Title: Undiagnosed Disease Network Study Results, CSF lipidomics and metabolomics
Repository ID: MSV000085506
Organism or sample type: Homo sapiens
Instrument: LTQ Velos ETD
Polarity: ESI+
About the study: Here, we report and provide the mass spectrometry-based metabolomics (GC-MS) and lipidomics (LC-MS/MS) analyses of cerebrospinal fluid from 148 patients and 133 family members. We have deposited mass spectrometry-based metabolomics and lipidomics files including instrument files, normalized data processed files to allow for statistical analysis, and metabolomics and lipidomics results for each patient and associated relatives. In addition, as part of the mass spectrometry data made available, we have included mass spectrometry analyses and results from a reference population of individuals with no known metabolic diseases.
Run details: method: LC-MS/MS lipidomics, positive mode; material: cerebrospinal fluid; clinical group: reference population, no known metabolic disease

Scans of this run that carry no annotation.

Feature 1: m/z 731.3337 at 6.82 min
173.1053 4
646.2083 2
671.4138 5
673.2715 100
674.3586 4
675.1301 10
687.3670 2
712.7557 3
713.5516 17
714.5813 11

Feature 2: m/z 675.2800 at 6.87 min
200.9889 5
331.0859 2
332.0897 3
333.0829 15
387.1485 2
388.1521 3
389.1459 19
506.0977 4
507.0920 22
561.1569 4
562.1596 16
563.1546 100
618.2231 10
619.2181 72
675.2809 15

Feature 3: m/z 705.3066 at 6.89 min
175.0154 4
184.0733 3
189.0310 9
227.0467 8
231.0779 4
241.0624 6
245.0937 26
293.0340 13
301.1559 2
349.0962 100
363.1124 5
405.1592 11
419.1743 58
649.2439 5
705.3052 4

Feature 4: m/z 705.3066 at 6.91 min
189.0587 3
245.0865 4
292.9805 2
349.0264 64
363.1071 3
405.1150 32
419.1431 72
593.1990 2
645.2844 2
646.2883 3
647.3112 4
649.1942 100
661.5483 2
662.5096 3
686.8773 2
687.4776 6
688.4524 2
705.3130 10

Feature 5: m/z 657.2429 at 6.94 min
163.0603 26
181.0262 5
181.0710 3
189.0310 5
195.0416 100
241.0621 13
243.0266 20
245.0942 4
257.0421 8
297.1255 3
325.0692 4
327.0834 10
343.0783 5
353.1870 12
357.0949 26
357.1635 4
369.1820 6
375.1193 3
383.1974 38
431.1833 36
551.1987 4
569.1533 3
625.2159 10

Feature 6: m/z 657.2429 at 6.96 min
194.9561 22
256.9838 38
343.0085 30
357.1371 16
383.1381 94
431.1519 92
517.1559 24
531.2394 3
551.1398 50
569.0557 3
597.1797 4
599.3231 3
600.5289 9
601.2727 21
611.2557 11
623.8782 2
625.1689 100
638.7536 3
639.4084 5
640.3749 3

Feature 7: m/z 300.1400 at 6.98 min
83.0795 5
98.0569 4
111.1199 4
118.0446 4
160.0547 7
168.0361 18
173.2139 4
183.2159 10
184.1913 10
200.0958 22
212.1962 3
217.0172 5
223.9837 21
225.0930 7
227.2007 8
228.2857 14
233.2252 13
241.1760 10
242.1570 7
244.1942 19
246.1696 6
247.1929 11
254.2176 22
257.1908 4
258.2595 3
259.1645 3
262.1530 2
272.1833 5
281.2716 10
282.2686 100
283.2132 45
283.8266 14
285.3138 7

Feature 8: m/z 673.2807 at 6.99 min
198.9922 7
331.0863 16
387.1488 20
505.0947 22
561.1566 100
617.2200 70
673.2824 14

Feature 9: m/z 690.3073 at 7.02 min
133.0867 10
167.0552 5
184.0736 47
312.8974 5
328.3486 4
405.9306 5
432.3150 10
457.9371 6
507.3399 81
532.0164 5
599.3142 6
631.3333 100

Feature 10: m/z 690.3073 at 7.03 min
184.1684 3
552.5173 4
599.5087 2
605.1362 3
615.5150 2
629.7736 3
630.5649 8
631.3896 100
632.4261 4
647.5447 15
654.2896 4
672.4986 20
673.4802 34
674.4534 5

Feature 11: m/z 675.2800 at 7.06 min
200.9890 5
333.0829 15
388.1519 3
389.1459 18
506.0962 3
507.0919 22
561.1564 3
562.1595 14
563.1546 100
618.2228 8
619.2178 72
675.2808 14

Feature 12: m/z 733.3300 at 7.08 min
177.1620 5
184.1082 6
343.3764 4
385.3099 3
547.3710 15
548.3657 4
595.4989 12
601.2836 3
611.4331 3
613.2578 4
628.7998 3
646.5428 4
647.3188 3
648.0859 8
649.1808 7
651.3049 3
660.2700 3
663.4020 4
672.3265 13
673.3975 46
674.3411 30
675.3404 47
676.3113 5
677.4955 5
678.3331 6
688.9537 7
690.8064 7
695.0001 4
696.2779 4
697.2882 10
701.5591 3
703.4464 6
714.2737 6
715.4255 100
716.4849 57
724.4479 9

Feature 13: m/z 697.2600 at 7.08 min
171.0805 1
184.0739 1
427.1406 2
428.1443 3
429.1381 5
489.0981 1
490.1007 1
491.0933 3
639.1996 1
640.2041 9
641.1990 12
697.2615 100

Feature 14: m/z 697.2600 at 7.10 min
252.0753 4
265.1147 5
327.8663 5
371.1417 6
383.9240 3
393.9069 5
397.2294 3
490.1448 4
491.1230 17
492.0775 8
516.4595 6
559.3906 36
579.2241 4
591.1677 8
603.2162 7
611.4702 4
612.2120 11
612.9918 7
637.3571 20
638.5494 6
639.2822 23
640.1581 51
641.1754 100
642.1559 29
644.8998 6
652.2908 6
653.2359 9
661.3131 12
665.4366 4
666.9879 7
678.6125 7
679.5097 26
680.4135 17
689.0765 76

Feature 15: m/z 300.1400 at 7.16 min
54.9212 6
109.0957 10
123.1469 4
135.1243 4
144.9922 3
154.0779 4
168.0305 11
189.1958 9
193.2076 4
197.2457 3
201.0857 10
202.0012 15
204.1263 5
215.0402 12
218.0706 11
228.2142 31
232.2302 7
239.2307 15
240.2911 23
240.9698 36
242.0307 13
244.2038 7
245.0707 23
251.1775 5
254.2620 55
255.2741 13
257.1129 21
258.2101 38
264.1377 30
264.8380 9
267.0970 7
271.1785 4
277.7991 11
282.3259 100
283.2345 85
286.1494 9

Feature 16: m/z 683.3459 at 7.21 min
163.1119 10
184.0734 5
219.1743 96
245.0940 3
271.0734 2
297.1250 6
327.1357 25
353.1873 4
383.1982 23
515.1595 3
571.2220 35
627.2848 99
683.3470 100

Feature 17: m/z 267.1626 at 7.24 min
71.0386 4
83.0805 7
102.1415 3
103.0650 3
109.1450 6
111.1138 5
120.9664 4
125.1584 4
129.1438 9
141.0387 2
147.1119 3
151.0626 8
153.1399 4
157.1437 3
163.1485 2
165.2034 8
168.9932 15
171.0440 7
176.1729 20
177.0859 13
179.1756 7
193.1385 4
197.1471 5
203.0369 3
207.2039 7
208.1050 6
209.0114 7
211.2443 10
221.2732 7
224.2007 4
225.2547 8
231.2507 10
239.2279 5
249.0909 100
250.0305 10
251.0699 4

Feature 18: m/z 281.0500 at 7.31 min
81.1160 3
123.0387 15
125.1399 6
135.0988 3
137.0971 3
149.1031 6
150.0653 10
151.1271 14
153.1551 8
168.1576 3
169.1390 4
179.2065 13
191.1829 2
197.2023 3
199.1582 6
205.0511 27
206.1612 25
207.1340 71
211.1025 5
219.1072 2
221.2317 14
223.0706 8
225.2180 2
245.1889 33
249.2708 4
253.2197 4
263.1504 100
264.1599 11
265.1292 4
266.2204 3

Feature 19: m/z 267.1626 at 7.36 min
91.0385 1
103.0159 1
121.0980 1
123.1390 6
129.1038 1
130.0014 1
139.1693 1
141.1222 1
160.0312 1
169.1173 3
169.8123 2
171.0456 1
179.1791 8
185.1613 4
208.9403 20
225.2506 6
231.2281 1
244.1099 1
249.2031 30
250.1810 6
267.1587 100

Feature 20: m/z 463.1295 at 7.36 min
158.8164 13
163.1165 32
164.2118 12
253.0840 14
275.0083 57
351.0362 24
403.0782 66
407.1010 100
407.1767 19
421.0914 42
423.8901 15
433.1021 12

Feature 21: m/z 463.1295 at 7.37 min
135.9824 2
163.1277 7
181.1969 2
192.1003 4
193.1502 5
209.1142 6
210.2240 7
223.0230 4
239.0022 5
253.0717 10
275.0950 4
299.2224 2
305.3588 4
351.1285 4
371.1797 4
375.4150 2
383.1792 3
385.3564 2
391.2565 3
403.1020 66
404.2140 9
405.1976 23
407.0626 100
417.4953 3
419.2020 6
421.0484 16
422.2409 3
423.2606 3
427.2934 12
431.1890 12
444.3236 15
445.2906 75
446.1994 28
454.0328 5
454.8855 17
457.0634 2

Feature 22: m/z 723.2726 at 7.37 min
189.0311 6
245.0937 16
248.9843 4
311.0001 31
367.0623 100
381.0781 10
423.1255 6
437.1405 64
611.1491 6
667.2114 11
723.2726 5

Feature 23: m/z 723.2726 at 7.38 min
311.0020 3
367.0659 24
423.0970 8
437.1285 20
611.1478 5
667.2175 100

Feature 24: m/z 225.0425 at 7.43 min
207.1791 8
208.1599 3
208.9982 100
210.9714 11

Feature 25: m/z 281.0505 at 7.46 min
125.0687 7
137.0306 4
142.1182 13
165.1926 12
168.1928 5
179.1146 15
196.0932 12
206.1359 16
207.2217 63
211.1621 6
237.2798 13
240.8495 5
245.2702 9
263.2638 100
264.2944 18
265.1666 4
267.1291 45
268.2867 4

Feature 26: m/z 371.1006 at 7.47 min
132.0767 17
132.1019 8
149.0447 7
266.9989 97
268.9778 4
281.0511 14
285.0096 95
299.0622 5
339.0379 5
355.0700 100

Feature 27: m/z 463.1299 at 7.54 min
157.0379 6
163.1403 16
164.1736 10
165.0911 7
209.1491 7
232.0714 5
253.1648 6
274.8344 4
289.2266 9
305.2686 6
343.2312 5
355.3799 5
368.7598 8
371.0637 17
372.0520 14
373.2803 10
381.0605 6
395.2240 8
399.4629 8
401.3156 6
402.7566 22
403.3782 32
405.2875 13
405.9472 8
407.0521 96
417.4540 13
419.1513 5
424.4800 6
427.0954 21
431.3329 5
444.3849 17
445.4679 100
446.2150 28
446.9837 12
454.9828 12
461.0115 5

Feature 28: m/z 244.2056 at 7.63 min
62.0105 4
83.1155 5
102.1116 6
123.1666 8
124.0929 3
129.1707 2
173.0392 3
176.1363 2
180.9331 4
186.1830 11
201.0957 11
202.2546 16
203.0196 5
211.1644 7
213.0597 2
226.1906 100
227.2309 22
234.1239 3

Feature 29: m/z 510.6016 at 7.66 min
133.0840 6
134.0904 5
150.0853 3
162.1106 9
163.1168 50
164.1229 32
191.0896 40
192.0956 100
192.1169 2
193.1016 35
209.1224 3
210.1286 76
211.1328 3

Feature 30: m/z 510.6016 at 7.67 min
150.0611 2
162.0959 4
163.1087 14
164.2104 4
191.0998 17
192.0808 35
193.0854 14
209.2394 7
210.1145 100
211.0890 7
462.6540 2
490.5665 3
492.5677 63
493.3259 5

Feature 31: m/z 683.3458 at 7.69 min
163.1116 5
184.0735 3
195.0417 59
219.1743 52
321.1259 3
327.1357 11
353.1880 2
377.1873 8
383.1983 9
515.1592 17
555.5714 3
568.3916 2
571.2217 68
627.2844 100
683.3463 46

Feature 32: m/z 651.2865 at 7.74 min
184.0733 100
185.0768 10
219.1742 94

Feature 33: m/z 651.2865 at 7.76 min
184.0126 14
185.0617 2
219.1344 13
251.1556 5
337.1020 52
351.1368 48
511.2624 23
525.2605 100
591.2610 3
595.3890 4
608.4880 3

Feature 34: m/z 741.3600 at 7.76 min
251.0861 33
321.1280 11
337.1229 100
351.1384 51
425.2269 53
443.2369 2
495.2680 11
511.2630 54
525.2789 59
555.5720 2
651.2864 2
659.2866 9

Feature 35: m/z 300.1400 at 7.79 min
70.9267 4
88.0743 4
90.0536 3
96.9928 4
109.0109 13
128.0798 3
137.1783 15
151.1391 5
159.0853 5
162.2049 7
165.0670 3
175.1723 6
183.1367 12
194.0854 5
200.1203 2
214.8873 16
218.1293 5
237.2000 12
240.0479 45
241.1346 23
243.1830 29
244.1749 8
245.1150 3
254.1116 20
255.2953 13
256.9777 11
258.2852 10
259.0458 11
264.0963 15
268.2390 32
269.2626 21
272.3425 15
282.2107 100
283.2624 92
284.0328 5
286.1704 15

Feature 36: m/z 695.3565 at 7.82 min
514.8771 2
535.4996 2
596.5085 4
627.3799 3
634.3876 2
636.2852 10
637.2517 9
638.3409 5
639.3239 2
652.4960 7
654.4690 2
656.6619 12
657.6136 5
658.6625 5
659.3533 16
660.3582 4
661.6011 5
677.3878 5
678.9786 3
686.5903 100
687.3243 29
695.3500 28

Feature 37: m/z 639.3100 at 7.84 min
337.0233 4
338.0269 3
339.0280 2
393.0861 5
394.0897 9
395.0915 7
470.1219 2
471.1226 2
525.1783 3
526.1836 16
527.1862 30
582.2455 27
583.2484 100
639.3114 16

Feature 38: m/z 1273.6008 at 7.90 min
90.8949 3
106.0748 2
111.8800 2
138.0938 3
138.8383 2
181.8165 3
198.1069 3
321.0706 3
393.0839 10
437.4385 2
469.0893 5
477.9090 3
525.1791 25
581.2425 100
594.0138 3
637.3064 27
692.4814 2
698.3286 3
770.0671 2
905.4399 3

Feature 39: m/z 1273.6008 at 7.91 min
469.1252 2
525.2010 13
581.2575 39
637.3295 100
638.0877 2

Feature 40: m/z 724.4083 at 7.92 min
382.2857 3
387.1758 4
397.0373 2
436.8793 2
465.3354 3
478.3098 2
482.3667 2
488.6890 7
492.4553 6
504.0947 3
512.4141 2
518.0486 4
532.5766 4
533.5596 3
554.6086 3
587.4070 2
609.7549 6
613.2438 2
637.3516 21
638.4052 100
647.5931 10
648.5342 3
654.4481 6
656.4744 5
660.3852 4
665.4159 15
668.2283 12
669.2469 2
675.6006 6
694.3708 4
705.1240 4
706.5259 24
707.4716 15
715.2411 7
716.0792 3
